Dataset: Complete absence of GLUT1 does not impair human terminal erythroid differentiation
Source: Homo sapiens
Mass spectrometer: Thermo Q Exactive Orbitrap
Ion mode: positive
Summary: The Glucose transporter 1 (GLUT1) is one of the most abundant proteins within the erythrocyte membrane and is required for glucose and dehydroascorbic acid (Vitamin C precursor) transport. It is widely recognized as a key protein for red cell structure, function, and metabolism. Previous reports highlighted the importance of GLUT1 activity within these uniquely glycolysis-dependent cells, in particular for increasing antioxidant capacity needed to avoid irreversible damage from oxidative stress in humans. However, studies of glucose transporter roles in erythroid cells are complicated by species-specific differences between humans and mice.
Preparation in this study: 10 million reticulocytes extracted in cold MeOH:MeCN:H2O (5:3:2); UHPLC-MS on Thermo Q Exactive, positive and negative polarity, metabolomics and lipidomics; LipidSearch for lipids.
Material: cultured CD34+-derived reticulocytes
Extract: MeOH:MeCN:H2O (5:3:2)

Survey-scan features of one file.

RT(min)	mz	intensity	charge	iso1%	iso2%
1.71	327.201	4.0e5	-	-	-
1.71	659.825	3.8e5	-	-	-
1.71	714.476	3.2e5	3	167	-
1.71	347.124	2.6e5	-	-	-
1.71	659.902	2.6e5	-	-	-
1.71	714.977	2.4e5	-	-	-
1.71	98.513	1.8e6	-	-	-
1.71	432.280	6.2e5	-	-	-
1.71	115.076	3.4e5	-	-	-
1.72	130.159	3.0e6	1	9	-
1.72	210.135	1.4e6	-	-	-
1.72	476.307	5.4e5	-	-	-
1.72	416.228	3.3e5	-	-	-
1.73	114.092	7.1e5	-	-	-
1.73	564.360	2.6e5	-	-	-
1.74	241.204	1.3e6	2	30	-
1.74	263.103	6.3e5	1	16	-
1.75	149.023	2.6e5	1	9	-
1.76	113.097	4.2e5	-	-	-
1.77	73.066	5.2e5	-	-	-
1.77	361.139	4.9e5	1	21	-
1.77	123.117	2.5e5	-	-	-
1.78	355.064	1.9e6	1	21	4
1.78	342.264	1.6e6	1	21	-
1.79	113.964	2.0e6	-	-	-
1.79	212.092	3.5e5	-	-	-
1.79	235.154	3.3e5	-	-	-
1.79	247.108	3.6e7	1	14	1
1.79	269.090	9.3e6	1	14	1
1.79	201.102	8.3e6	1	12	-
1.79	188.071	6.0e6	1	11	-
1.79	229.097	5.1e6	1	15	-
1.79	309.127	4.3e6	1	16	-
1.79	205.097	4.1e6	1	12	-
1.79	159.092	3.7e6	1	12	-
1.79	130.065	3.2e6	1	10	-
1.79	89.507	1.7e6	-	-	-
1.79	353.116	1.7e6	1	17	-
1.79	83.061	1.3e6	1	6	-
1.79	515.190	1.2e6	-	-	-
